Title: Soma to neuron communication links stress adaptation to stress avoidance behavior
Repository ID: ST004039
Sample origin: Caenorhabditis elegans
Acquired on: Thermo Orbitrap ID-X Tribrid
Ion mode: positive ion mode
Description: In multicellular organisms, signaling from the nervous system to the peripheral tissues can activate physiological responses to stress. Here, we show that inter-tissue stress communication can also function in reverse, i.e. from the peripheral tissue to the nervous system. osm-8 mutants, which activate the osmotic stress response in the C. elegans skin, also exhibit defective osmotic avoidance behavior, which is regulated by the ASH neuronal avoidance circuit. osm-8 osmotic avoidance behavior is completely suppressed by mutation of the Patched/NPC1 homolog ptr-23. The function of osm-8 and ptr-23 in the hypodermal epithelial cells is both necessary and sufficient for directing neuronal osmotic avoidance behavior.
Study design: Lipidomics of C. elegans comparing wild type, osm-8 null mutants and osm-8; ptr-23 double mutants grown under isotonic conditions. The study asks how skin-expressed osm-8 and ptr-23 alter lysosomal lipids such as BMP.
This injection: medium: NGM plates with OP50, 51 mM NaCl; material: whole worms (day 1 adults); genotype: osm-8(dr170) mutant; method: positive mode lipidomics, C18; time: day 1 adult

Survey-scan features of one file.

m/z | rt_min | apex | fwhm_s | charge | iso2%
658.5099 | 21.04 | 4.1e5 | 375 | - | -
424.3631 | 21.04 | 2.7e5 | 89 | - | -
976.8314 | 21.04 | 2.7e5 | 15 | - | -
978.8464 | 21.04 | 2.6e5 | 18 | - | -
1023.9131 | 21.04 | 2.0e5 | 11 | - | -
589.5188 | 21.04 | 1.6e5 | 11 | - | -
439.3822 | 21.04 | 1.6e5 | 38 | - | -
893.7559 | 21.06 | 7.4e5 | 12 | - | -
571.4608 | 21.06 | 2.2e5 | 316 | - | -
541.4501 | 21.06 | 2.0e5 | 34 | - | -
585.4766 | 21.06 | 1.6e5 | 53 | - | -
526.4312 | 21.09 | 7.3e5 | 378 | - | -
867.7408 | 21.09 | 6.6e5 | 8 | 1 | -
888.7547 | 21.09 | 5.9e5 | 6 | 1 | -
895.8512 | 21.09 | 5.6e5 | 12 | - | -
615.4870 | 21.09 | 1.9e5 | 349 | - | -
909.8098 | 21.09 | 1.8e5 | 8 | - | -
267.1589 | 21.09 | 1.5e5 | 18 | - | -
577.5195 | 21.09 | 1.4e5 | 9 | - | -
1010.9103 | 21.12 | 7.2e5 | 8 | 1 | -
1024.9262 | 21.12 | 4.2e5 | 5 | 1 | -
716.5514 | 21.12 | 1.6e5 | 77 | - | -
461.3666 | 21.12 | 1.5e5 | 99 | - | -
404.3006 | 21.12 | 1.3e5 | 11 | - | -
394.2797 | 21.12 | 1.3e5 | 26 | - | -
506.4202 | 21.12 | 1.1e5 | 52 | - | -
752.5649 | 21.12 | 1.0e5 | 71 | - | -
968.8616 | 21.14 | 6.9e5 | 8 | - | -
909.8659 | 21.14 | 6.2e5 | 12 | 1 | -
881.7567 | 21.14 | 4.8e5 | 12 | 1 | -
408.3682 | 21.14 | 1.8e5 | 14 | - | -
870.7902 | 21.14 | 1.7e5 | 8 | - | -
703.5386 | 21.14 | 1.5e5 | 44 | - | -
557.4451 | 21.14 | 1.4e5 | 307 | - | -
390.2848 | 21.14 | 1.3e5 | 17 | - | -
377.3258 | 21.14 | 1.1e5 | 14 | - | -
894.7597 | 21.17 | 4.6e5 | 11 | - | -
329.2468 | 21.17 | 2.1e5 | 26 | - | -
603.5346 | 21.17 | 1.7e5 | 12 | - | -
513.4189 | 21.17 | 1.5e5 | 85 | - | -
289.2565 | 21.17 | 1.5e5 | 17 | - | -
315.2310 | 21.17 | 1.5e5 | 26 | - | -
415.2114 | 21.17 | 1.4e5 | 15 | - | -
339.1924 | 21.17 | 1.2e5 | 14 | - | -
922.8226 | 21.17 | 1.1e5 | 14 | - | -
430.3162 | 21.17 | 1.1e5 | 9 | - | -
907.7712 | 21.22 | 7.1e5 | 9 | 1 | -
896.8057 | 21.22 | 5.8e5 | 8 | 1 | -
376.2692 | 21.22 | 1.0e5 | 21 | - | -
1012.9260 | 21.24 | 1.0e6 | 8 | 1 | -
951.9065 | 21.24 | 3.1e5 | 18 | - | -
257.1681 | 21.24 | 3.1e5 | 386 | - | -
450.3059 | 21.24 | 1.2e5 | 20 | - | -
559.9487 | 21.24 | 1.1e5 | 30 | - | -
910.8214 | 21.27 | 7.1e5 | 6 | 1 | -
614.4836 | 21.27 | 5.4e5 | 414 | - | -
969.8663 | 21.27 | 5.3e5 | 14 | - | -
512.4156 | 21.27 | 4.9e5 | 121 | - | -
923.8805 | 21.27 | 4.0e5 | 17 | 1 | -
765.5773 | 21.27 | 3.8e5 | 116 | 1 | -
496.4207 | 21.27 | 3.7e5 | 376 | - | -
884.8056 | 21.27 | 3.2e5 | 12 | - | -
1038.9429 | 21.27 | 1.8e5 | 11 | - | -
469.3928 | 21.27 | 1.3e5 | 48 | - | -
966.8473 | 21.29 | 7.5e5 | 8 | 1 | -
895.7719 | 21.29 | 6.7e5 | 6 | 1 | 19
1026.9420 | 21.29 | 3.5e5 | 11 | 1 | -
834.7905 | 21.29 | 2.9e5 | 9 | 1 | -
644.4942 | 21.29 | 2.7e5 | 377 | - | -
663.4532 | 21.29 | 2.1e5 | 315 | - | -
512.5033 | 21.29 | 9.6e4 | 23 | - | -
860.8060 | 21.32 | 7.3e5 | 17 | - | -
909.7877 | 21.32 | 4.5e5 | 9 | - | -
980.8604 | 21.32 | 4.4e5 | 6 | 1 | -
846.7899 | 21.32 | 2.3e5 | 12 | 1 | -
659.5133 | 21.32 | 1.9e5 | 159 | - | -
673.5287 | 21.32 | 1.1e5 | 44 | - | -
956.8981 | 21.32 | 1.0e5 | 24 | - | -
872.8063 | 21.35 | 7.9e5 | 8 | 1 | -
921.7870 | 21.35 | 6.7e5 | 11 | 1 | -
482.4050 | 21.35 | 6.5e5 | 392 | - | -
898.8212 | 21.35 | 4.7e5 | 9 | 1 | -
584.4730 | 21.35 | 3.7e5 | 393 | - | -
628.4992 | 21.35 | 3.0e5 | 335 | 1 | -
883.7728 | 21.35 | 2.3e5 | 6 | - | -
746.5622 | 21.35 | 2.0e5 | 207 | 1 | -
823.7936 | 21.35 | 1.3e5 | 8 | - | -
386.3499 | 21.35 | 9.7e4 | 49 | - | -
980.8873 | 21.37 | 5.8e5 | 8 | 1 | 98
912.8371 | 21.37 | 5.7e5 | 9 | 1 | -
540.4468 | 21.37 | 3.8e5 | 384 | - | -
452.3944 | 21.37 | 3.6e5 | 156 | - | -
600.4680 | 21.37 | 3.6e5 | 359 | 1 | -
924.8366 | 21.37 | 2.9e5 | 9 | 1 | -
527.4346 | 21.37 | 2.0e5 | 369 | - | -
460.2692 | 21.37 | 1.2e5 | 298 | - | -
408.3683 | 21.37 | 1.0e5 | 43 | - | -
358.2587 | 21.37 | 1.0e5 | 26 | - | -
418.2798 | 21.37 | 1.0e5 | 11 | - | -
984.8947 | 21.40 | 9.7e5 | 6 | - | -
556.4417 | 21.40 | 4.3e5 | 380 | - | -
468.3894 | 21.40 | 3.9e5 | 126 | - | -
926.8531 | 21.40 | 2.6e5 | 14 | 1 | -
937.8107 | 21.40 | 2.2e5 | 6 | - | -
910.7907 | 21.40 | 2.0e5 | 8 | - | -
1040.9561 | 21.40 | 1.7e5 | 9 | 1 | -
461.3666 | 21.40 | 1.4e5 | 266 | - | -
979.9366 | 21.40 | 1.3e5 | 12 | - | -
674.6712 | 21.45 | 4.3e5 | 5 | - | -
994.8794 | 21.45 | 2.5e5 | 6 | 1 | -
266.2437 | 21.45 | 2.0e5 | 6 | - | -
732.5465 | 21.45 | 1.2e5 | 235 | - | -
252.2281 | 21.45 | 1.1e5 | 21 | - | -
836.8059 | 21.47 | 6.1e5 | 6 | 1 | 14
861.8097 | 21.47 | 4.5e5 | 17 | - | -
502.3162 | 21.47 | 2.3e5 | 47 | 1 | -
923.7991 | 21.47 | 1.3e5 | 15 | 1 | -
493.4080 | 21.50 | 9.7e5 | 88 | 1 | -
764.5738 | 21.50 | 6.9e5 | 145 | - | -
570.4574 | 21.50 | 5.8e5 | 311 | - | -
958.9144 | 21.50 | 5.5e5 | 11 | 1 | -
972.9302 | 21.50 | 4.4e5 | 11 | 1 | -
978.9325 | 21.50 | 3.9e5 | 15 | - | -
589.5184 | 21.50 | 1.7e5 | 6 | - | -
921.9005 | 21.50 | 1.3e5 | 14 | - | -
261.1485 | 21.50 | 1.1e5 | 55 | - | -
984.8949 | 21.52 | 9.2e5 | 8 | 1 | -
991.9439 | 21.52 | 7.5e5 | 9 | 1 | 8
928.8684 | 21.52 | 6.4e5 | 12 | 1 | -
1042.9725 | 21.52 | 3.0e5 | 8 | 1 | -
996.8939 | 21.52 | 2.5e5 | 9 | 1 | -
987.9499 | 21.52 | 1.6e5 | 12 | - | -
940.8685 | 21.52 | 1.5e5 | 9 | 1 | -
911.7999 | 21.52 | 1.2e5 | 15 | - | -
912.8064 | 21.52 | 1.2e5 | 6 | - | -
999.9117 | 21.55 | 3.0e5 | 14 | - | -
385.3464 | 21.55 | 2.5e5 | 322 | - | -
672.5255 | 21.55 | 2.1e5 | 386 | - | -
577.5551 | 21.55 | 1.6e5 | 8 | - | -
371.3155 | 21.55 | 1.3e5 | 302 | - | -
960.9304 | 21.57 | 1.0e6 | 9 | 1 | 21
464.3733 | 21.57 | 4.9e5 | 301 | 1 | -
881.7930 | 21.57 | 3.2e5 | 6 | - | -
937.8192 | 21.57 | 3.0e5 | 6 | 1 | -
923.8771 | 21.57 | 2.5e5 | 17 | 1 | -
896.8532 | 21.57 | 1.8e5 | 11 | - | -
806.7958 | 21.57 | 1.7e5 | 6 | - | -
859.8114 | 21.57 | 1.7e5 | 6 | - | -
591.5709 | 21.57 | 1.6e5 | 5 | - | -
338.3417 | 21.57 | 1.3e5 | 294 | - | -
645.4977 | 21.57 | 1.2e5 | 56 | - | -
1017.9605 | 21.60 | 1.0e6 | 12 | 1 | -
951.8349 | 21.60 | 2.7e5 | 8 | 1 | -
895.8088 | 21.60 | 1.7e5 | 12 | 1 | -
279.1590 | 21.62 | 8.6e5 | 315 | - | -
1030.9726 | 21.62 | 7.2e5 | 9 | 1 | 31
998.9101 | 21.62 | 3.3e5 | 14 | - | -
935.9161 | 21.62 | 1.8e5 | 11 | - | -
925.8187 | 21.62 | 1.3e5 | 11 | 1 | -
294.2063 | 21.62 | 1.3e5 | 317 | - | -
944.8997 | 21.65 | 5.2e5 | 8 | 1 | -
1005.9574 | 21.65 | 2.9e5 | 20 | 1 | -
942.8847 | 21.65 | 2.7e5 | 6 | 1 | -
986.9464 | 21.65 | 2.2e5 | 12 | - | -
957.8997 | 21.65 | 1.1e5 | 12 | - | -
1000.9622 | 21.65 | 9.9e4 | 8 | 1 | -
963.9119 | 21.67 | 9.4e5 | 9 | - | -
930.8838 | 21.67 | 7.2e5 | 17 | 1 | -
879.8566 | 21.67 | 5.0e5 | 9 | 1 | -
939.8349 | 21.67 | 2.0e5 | 6 | 1 | -
1019.9732 | 21.67 | 1.8e5 | 12 | 1 | -
288.2532 | 21.70 | 7.3e5 | 319 | - | -
965.8507 | 21.70 | 1.7e5 | 9 | 1 | -
974.9467 | 21.73 | 4.3e5 | 5 | 1 | -
909.8243 | 21.73 | 2.4e5 | 6 | 1 | -
988.9619 | 21.73 | 2.4e5 | 6 | 1 | -
876.8011 | 21.73 | 1.9e5 | 20 | - | -
1181.0626 | 21.73 | 1.4e5 | 9 | 1 | -
958.9151 | 21.73 | 1.0e5 | 9 | - | -
1044.9886 | 21.75 | 2.9e5 | 12 | 1 | -
890.8165 | 21.75 | 1.9e5 | 27 | - | -
904.8316 | 21.75 | 1.1e5 | 32 | - | -
284.2947 | 21.78 | 2.7e5 | 158 | - | -
979.8665 | 21.78 | 1.9e5 | 7 | 1 | 26
1059.0048 | 21.78 | 1.3e5 | 9 | 1 | -
391.2907 | 21.78 | 1.1e5 | 11 | - | -
893.8726 | 21.80 | 6.1e5 | 6 | 1 | -
921.9025 | 21.80 | 1.6e5 | 6 | - | -
256.2634 | 21.83 | 4.6e5 | 254 | - | -
946.9153 | 21.83 | 1.2e5 | 10 | - | -
963.9146 | 21.85 | 9.9e5 | 5 | 1 | -
991.9450 | 21.85 | 3.0e5 | 10 | 1 | -
1263.1873 | 21.85 | 2.8e5 | 5 | 1 | 53
263.2692 | 21.85 | 2.6e5 | 311 | - | -
1028.9578 | 21.85 | 1.7e5 | 14 | 1 | -
280.1623 | 21.87 | 1.5e5 | 311 | - | -
1213.0814 | 21.87 | 1.1e5 | 5 | - | -
1209.0941 | 21.89 | 1.4e5 | 8 | 1 | 41
932.9000 | 21.91 | 2.4e5 | 4 | - | -
993.8824 | 21.91 | 1.0e5 | 8 | 1 | -
